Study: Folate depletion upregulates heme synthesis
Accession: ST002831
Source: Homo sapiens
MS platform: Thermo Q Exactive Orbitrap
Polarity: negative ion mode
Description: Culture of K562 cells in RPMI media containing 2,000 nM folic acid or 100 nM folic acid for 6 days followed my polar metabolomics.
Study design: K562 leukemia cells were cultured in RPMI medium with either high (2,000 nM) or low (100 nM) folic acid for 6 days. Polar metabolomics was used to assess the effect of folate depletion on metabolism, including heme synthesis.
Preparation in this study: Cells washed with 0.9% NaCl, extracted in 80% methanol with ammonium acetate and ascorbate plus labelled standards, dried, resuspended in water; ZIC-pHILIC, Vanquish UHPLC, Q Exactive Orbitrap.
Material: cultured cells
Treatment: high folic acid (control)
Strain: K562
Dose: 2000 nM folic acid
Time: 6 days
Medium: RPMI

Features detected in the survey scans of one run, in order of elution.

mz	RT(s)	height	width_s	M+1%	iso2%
292.073	473	1.3e5	12	-	-
300.045	474	2.0e5	12	-	-
400.088	474	1.4e5	18	15	-
154.014	474	1.4e5	22	-	-
88.023	474	1.3e5	13	-	-
154.051	474	1.1e5	24	-	-
289.056	475	9.4e4	25	-	-
403.061	476	2.9e5	23	-	-
322.083	476	2.8e5	12	-	-
314.052	476	2.4e5	14	15	-
121.029	476	2.2e5	145	-	-
301.020	476	2.1e5	16	15	-
299.041	476	1.9e5	14	-	-
203.039	476	1.8e5	28	-	-
334.058	476	1.5e5	11	22	-
216.051	476	1.4e5	22	-	-
113.024	476	1.1e5	30	-	-
262.056	476	1.1e5	21	-	-
307.067	476	9.7e4	21	-	-
86.025	476	8.7e4	24	-	-
330.047	477	3.7e5	22	16	-
231.014	477	1.1e5	17	-	-
313.068	477	9.7e4	13	7	-
259.093	478	8.1e5	12	11	-
90.971	478	3.9e5	85	-	-
400.052	478	3.7e5	13	22	-
263.040	478	2.7e5	40	13	-
165.019	478	2.2e5	37	-	-
418.063	478	2.0e5	13	24	-
223.057	478	1.9e5	13	-	-
151.996	478	1.8e5	28	-	-
360.057	478	1.4e5	13	18	-
383.114	478	1.3e5	12	-	-
139.015	478	1.1e5	20	-	-
132.030	478	1.0e5	15	-	-
299.052	478	1.0e5	14	-	-
179.056	478	1.0e5	26	-	-
138.019	478	9.5e4	30	-	-
247.093	478	9.4e4	13	-	-
243.062	480	2.7e5	14	-	-
326.051	480	1.1e5	21	-	-
238.007	481	1.6e5	13	-	-
218.030	481	1.4e5	15	-	-
171.041	481	1.2e5	30	-	-
367.048	481	1.2e5	15	-	-
185.112	481	8.2e4	26	-	-
239.003	482	4.9e5	17	-	-
283.012	482	2.2e5	20	-	-
308.079	482	1.2e5	11	-	-
230.030	483	8.1e5	14	10	-
346.058	483	1.2e5	16	35	-
228.051	483	1.0e5	35	-	-
345.074	485	5.5e5	7	16	-
117.019	485	5.1e5	15	-	-
278.088	485	4.9e5	16	-	-
139.004	485	4.6e5	9	-	-
246.062	485	3.9e5	16	-	-
319.031	485	3.7e5	19	-	-
236.077	485	2.4e5	9	-	-
258.025	485	1.7e5	14	-	-
299.060	485	1.4e5	14	15	-
316.981	485	1.3e5	14	-	-
241.035	485	1.2e5	27	-	-
250.056	485	1.1e5	10	-	-
261.061	485	1.0e5	14	-	-
188.056	485	1.0e5	15	-	-
329.052	485	1.0e5	12	-	-
232.046	486	5.3e5	11	8	-
344.078	486	1.2e5	7	-	-
260.041	487	7.4e5	10	13	-
327.036	487	5.2e5	5	-	-
153.019	487	5.1e5	13	-	-
170.052	487	3.7e5	9	-	-
200.020	487	2.9e5	6	-	-
156.030	487	2.4e5	11	-	-
109.041	487	1.8e5	9	-	-
157.062	487	1.3e5	6	-	-
160.025	487	1.3e5	22	-	-
228.015	487	1.2e5	9	-	-
171.030	487	1.1e5	26	-	-
214.036	487	8.9e4	39	-	-
318.046	488	3.3e5	18	-	-
335.043	488	1.0e5	13	-	-
76.970	489	4.0e5	97	-	-
362.073	489	2.9e5	14	19	-
359.071	489	1.8e5	8	-	-
508.092	489	1.2e5	9	-	-
256.046	489	1.1e5	10	-	-
231.051	489	8.7e4	16	-	-
487.113	491	2.5e5	6	-	-
273.025	491	2.1e5	18	-	-
378.098	491	2.1e5	11	-	-
337.089	491	2.1e5	12	-	-
286.056	491	1.6e5	6	-	-
357.030	491	1.4e5	8	-	-
312.036	491	1.4e5	17	-	-
243.014	491	9.9e4	11	-	-
437.072	491	9.8e4	19	-	-
362.036	493	3.3e5	13	-	-
279.032	494	6.9e5	6	-	-
348.057	494	4.8e5	5	-	-
603.070	494	3.3e5	18	-	-
244.009	494	2.4e5	8	-	-
253.035	494	2.3e5	21	-	-
403.062	494	2.0e5	9	-	-
315.036	495	2.7e5	6	-	-
309.014	496	8.5e5	9	-	-
135.051	496	7.4e5	11	-	-
134.995	496	6.7e5	13	-	-
451.068	496	6.3e5	18	-	-
279.073	496	5.2e5	12	-	-
101.005	496	5.1e5	13	-	-
245.030	496	5.0e5	8	-	-
446.054	496	4.8e5	11	-	-
269.030	496	3.9e5	6	-	-
279.179	496	3.9e5	10	-	-
323.060	496	2.9e5	10	-	-
308.067	496	2.5e5	10	-	-
87.009	498	7.6e5	17	-	-
211.001	498	6.4e5	11	-	-
279.175	498	4.3e5	6	-	-
392.002	498	3.7e5	6	-	-
453.031	499	1.6e5	11	-	-
429.073	500	6.3e5	11	-	-
332.062	500	3.2e5	6	-	-
346.117	500	3.1e5	6	-	-
371.061	500	2.8e5	6	-	-
572.080	501	8.3e4	11	-	-
358.041	502	5.8e5	15	-	-
135.064	502	5.5e5	13	-	-
295.025	502	2.2e5	6	-	-
278.930	503	2.6e5	24	-	-
144.030	504	5.7e5	15	-	-
248.041	504	4.4e5	15	-	-
270.025	504	2.4e5	11	-	-
316.030	504	1.8e5	4	-	-
430.076	504	1.7e5	11	-	-
609.087	504	1.6e5	19	-	-
187.025	506	6.1e5	19	-	-
197.808	506	2.7e5	9	-	-
344.990	506	2.7e5	6	-	-
508.091	506	1.3e5	4	-	-
316.067	508	5.9e5	11	27	-
263.040	508	4.6e5	13	-	-
278.041	508	3.8e5	14	-	-
127.003	508	3.1e5	19	-	-
166.044	508	2.9e5	9	-	-
101.005	508	2.9e5	9	-	-
238.072	508	2.1e5	13	-	-
279.086	508	1.6e5	6	-	-
244.046	508	1.6e5	16	-	-
247.046	508	1.6e5	16	-	-
246.927	508	1.3e5	6	-	-
278.999	508	1.3e5	11	-	-
303.035	508	1.2e5	19	-	-
238.035	508	9.5e4	15	-	-
287.039	508	9.0e4	4	-	-
278.069	510	2.3e5	25	-	-
217.035	511	8.0e5	15	-	-
318.047	511	6.3e5	19	-	-
232.046	511	6.1e5	13	16	-
192.051	511	5.5e5	13	-	-
365.072	511	3.7e5	14	-	-
308.067	511	3.1e5	6	-	-
279.078	511	3.0e5	17	-	-
229.046	511	2.7e5	8	-	-
236.077	511	2.5e5	12	-	-
262.038	511	2.1e5	9	-	-
299.041	511	2.1e5	6	-	-
321.082	511	2.1e5	11	-	-
248.046	511	2.0e5	9	-	-
234.025	511	1.7e5	10	-	-
268.800	511	1.7e5	4	-	-
231.062	511	1.7e5	6	-	-
423.076	511	1.7e5	15	-	-
244.930	511	1.5e5	6	-	-
292.022	511	1.3e5	4	-	-
253.035	511	1.3e5	15	-	-
270.797	511	1.2e5	4	-	-
314.052	511	1.2e5	4	-	-
279.105	511	1.2e5	4	-	-
304.067	511	1.1e5	6	-	-
254.031	511	1.1e5	4	-	-
248.054	511	1.1e5	13	-	-
292.067	511	1.0e5	4	-	-
261.042	511	9.3e4	6	-	-
346.058	511	8.8e4	6	-	-
396.078	512	2.7e5	11	-	-
321.049	512	2.2e5	10	-	-
344.110	512	1.1e5	6	-	-
317.051	512	1.1e5	13	-	-
264.780	512	1.0e5	6	-	-
170.009	513	8.2e5	17	-	-
275.053	513	7.7e5	11	11	-
383.047	513	7.5e5	10	-	-
217.083	513	5.1e5	13	-	-
230.030	513	3.1e5	12	-	-
240.015	513	2.7e5	17	-	-
210.041	513	2.6e5	11	-	-
286.912	513	2.6e5	6	-	-
189.051	513	2.5e5	11	-	-
300.036	513	2.5e5	14	-	-
276.044	513	2.4e5	14	-	-
316.981	513	2.3e5	11	-	-
257.077	513	2.3e5	15	-	-
226.035	513	1.9e5	7	-	-
96.922	513	1.8e5	11	-	-
287.051	513	1.8e5	6	-	-
351.015	513	1.5e5	6	-	-
360.057	513	1.5e5	11	-	-
272.054	513	1.4e5	6	-	-
231.051	513	1.3e5	4	-	-
334.057	513	1.3e5	11	-	-
284.041	513	1.3e5	11	-	-
392.084	513	1.3e5	6	-	-
225.040	513	1.2e5	5	-	-
276.036	513	1.1e5	6	-	-
241.000	513	1.1e5	12	-	-
230.067	513	1.0e5	6	-	-
328.061	513	1.0e5	9	-	-
426.126	513	9.9e4	6	-	-
347.103	513	9.8e4	6	-	-
290.088	514	8.0e5	9	9	-
234.061	514	1.5e5	11	-	-
208.934	515	8.0e5	9	-	-
128.035	515	7.7e5	30	-	-
88.004	515	7.0e5	15	-	-
326.064	515	4.3e5	9	-	-
130.015	515	4.2e5	13	-	-
148.864	515	3.8e5	11	-	-
88.040	515	3.6e5	9	-	-
160.025	515	3.5e5	13	-	-
157.014	515	3.2e5	15	-	-
130.889	515	2.8e5	11	-	-
72.993	515	2.4e5	9	-	-
174.041	515	2.4e5	11	-	-
257.066	515	1.6e5	12	-	-
243.062	515	1.3e5	6	-	-
330.046	515	1.2e5	13	-	-
288.909	515	1.2e5	6	-	-
267.038	515	1.1e5	9	-	-
228.015	515	1.1e5	6	-	-
348.087	515	1.1e5	9	-	-
331.079	515	9.0e4	6	-	-
316.031	515	8.5e4	9	-	-
283.958	515	8.1e4	6	-	-
232.924	516	2.0e5	10	-	-
99.009	517	8.6e5	15	-	-
170.833	517	7.5e5	9	-	-
238.007	517	6.4e5	11	-	-
285.025	517	6.3e5	11	14	-
220.046	517	5.2e5	10	-	-
194.996	517	4.7e5	15	-	-
201.040	517	4.6e5	17	-	-
218.067	517	4.6e5	11	-	-
97.004	517	4.2e5	9	-	-
116.035	517	3.9e5	11	-	-
126.019	517	3.8e5	15	-	-
277.051	517	2.8e5	10	-	-
494.095	517	2.8e5	9	11	-
290.051	517	2.7e5	10	-	-
186.040	517	2.5e5	13	-	-
319.006	517	2.5e5	9	-	-
213.040	517	2.4e5	13	-	-
357.030	517	2.3e5	22	-	-
219.034	517	2.3e5	9	-	-
138.019	517	2.2e5	37	-	-
467.046	517	2.2e5	10	-	-
383.027	517	2.1e5	11	-	-
111.009	517	2.0e5	11	-	-
219.051	517	1.9e5	6	-	-
198.041	517	1.9e5	15	-	-
391.032	517	1.9e5	7	-	-
151.051	517	1.9e5	9	-	-
235.046	517	1.8e5	11	-	-
246.057	517	1.8e5	15	-	-
154.015	517	1.8e5	9	-	-
289.056	517	1.7e5	6	-	-
283.029	517	1.7e5	6	-	-
200.020	517	1.6e5	9	-	-
270.038	517	1.6e5	9	-	-
262.784	517	1.5e5	9	-	-
374.037	517	1.4e5	8	-	-
242.067	517	1.3e5	9	-	-
188.020	517	1.3e5	9	-	-
264.072	517	1.1e5	9	-	-
168.030	517	1.1e5	13	-	-
323.063	517	1.1e5	15	-	-
430.140	517	1.1e5	11	-	-
268.901	517	1.1e5	6	-	-
254.043	517	1.1e5	6	-	-
184.025	517	1.1e5	11	-	-
103.004	517	1.0e5	17	-	-
426.068	517	1.0e5	11	-	-
355.067	517	1.0e5	6	-	-
241.059	517	9.5e4	6	-	-
315.028	517	9.4e4	9	-	-
268.046	517	9.0e4	6	-	-
261.025	517	8.9e4	13	-	-
401.073	517	8.9e4	6	-	-
256.009	517	8.9e4	6	-	-
379.069	518	6.4e5	8	12	-
298.057	518	5.7e5	21	23	-
260.041	518	4.7e5	14	-	-
242.030	518	3.7e5	20	-	-
229.035	518	3.0e5	24	5	-
326.051	518	1.8e5	11	-	-
369.013	518	1.5e5	13	-	-
385.065	518	9.6e4	6	-	-
374.072	518	8.6e4	13	-	-
367.105	519	7.7e5	6	25	-
267.025	519	6.4e5	17	18	-
211.025	519	6.2e5	24	-	-
439.148	519	5.6e5	13	22	-
315.093	519	5.5e5	9	-	-
223.046	519	4.6e5	10	-	-
243.051	519	3.7e5	6	-	-
291.035	519	3.3e5	8	-	-
156.030	519	3.0e5	15	-	-
319.030	519	3.0e5	10	-	-
262.057	519	2.9e5	13	4	-
228.051	519	2.8e5	9	-	-
261.061	519	2.6e5	22	-	-
241.035	519	2.5e5	18	-	-
343.030	519	2.4e5	9	-	-
207.051	519	2.4e5	21	-	-
542.099	519	2.4e5	13	-	-
221.030	519	2.4e5	5	-	-
288.036	519	2.3e5	12	-	-
259.046	519	2.2e5	8	-	-
214.035	519	2.1e5	13	-	-
305.051	519	1.9e5	14	-	-
216.051	519	1.8e5	15	-	-
243.014	519	1.7e5	9	-	-
237.124	519	1.7e5	15	-	-
466.105	519	1.7e5	5	-	-
272.041	519	1.6e5	12	-	-
467.102	519	1.6e5	7	-	-
277.057	519	1.6e5	11	-	-
352.078	519	1.6e5	9	-	-
266.030	519	1.4e5	6	-	-
366.109	519	1.3e5	5	-	-
375.093	519	1.2e5	17	-	-
327.056	519	1.2e5	6	-	-
258.025	519	1.2e5	6	-	-
282.025	519	1.1e5	6	-	-
108.937	519	1.1e5	9	-	-
239.019	519	9.5e4	11	-	-
319.050	519	9.3e4	15	-	-
317.062	519	9.2e4	9	-	-
382.030	519	9.1e4	6	-	-
278.997	519	8.8e4	4	-	-
375.114	519	8.8e4	19	-	-
331.031	519	8.4e4	6	-	-
240.051	519	8.2e4	6	-	-
503.142	520	1.7e5	7	-	-
262.074	521	7.9e5	11	9	-
279.065	521	4.9e5	6	-	-
302.051	521	2.7e5	20	-	-
419.066	521	2.3e5	9	18	-
357.049	521	2.3e5	36	-	-
183.030	521	2.3e5	13	-	-
370.041	521	1.9e5	10	-	-
279.177	521	1.8e5	7	-	-
248.046	521	1.8e5	7	-	-
255.014	521	1.6e5	15	-	-
261.077	521	1.5e5	11	-	-
279.028	521	1.5e5	6	-	-
400.079	521	1.4e5	6	-	-
367.048	521	1.3e5	25	-	-
347.074	521	1.1e5	9	-	-
279.105	521	1.1e5	6	-	-
194.985	521	1.0e5	9	-	-
244.930	521	9.9e4	6	-	-
255.233	523	2.5e5	237	22	-
195.811	523	2.1e5	11	-	-
331.071	523	1.7e5	13	-	-
199.805	523	1.6e5	9	-	-
163.061	523	1.0e5	11	-	-
182.009	523	9.0e4	34	-	-
235.057	523	8.5e4	7	-	-
664.119	526	6.5e5	14	28	-
196.025	526	4.8e5	13	-	-
114.056	526	1.9e5	37	-	-
249.109	526	1.2e5	13	-	-
188.056	526	1.1e5	11	-	-
331.555	526	1.1e5	12	-	-
200.020	526	1.1e5	9	-	-
74.025	526	1.0e5	17	-	-
227.020	527	1.3e5	18	-	-
649.237	527	1.2e5	10	17	-
549.174	528	5.0e5	10	22	30
181.027	528	4.5e5	11	-	-
302.101	528	1.7e5	12	-	-
254.697	528	1.5e5	16	-	-
607.175	528	1.3e5	11	28	-
228.965	528	1.2e5	14	-	-
375.154	528	1.1e5	7	-	-
130.062	528	9.5e4	11	-	-
346.127	528	8.7e4	12	-	-
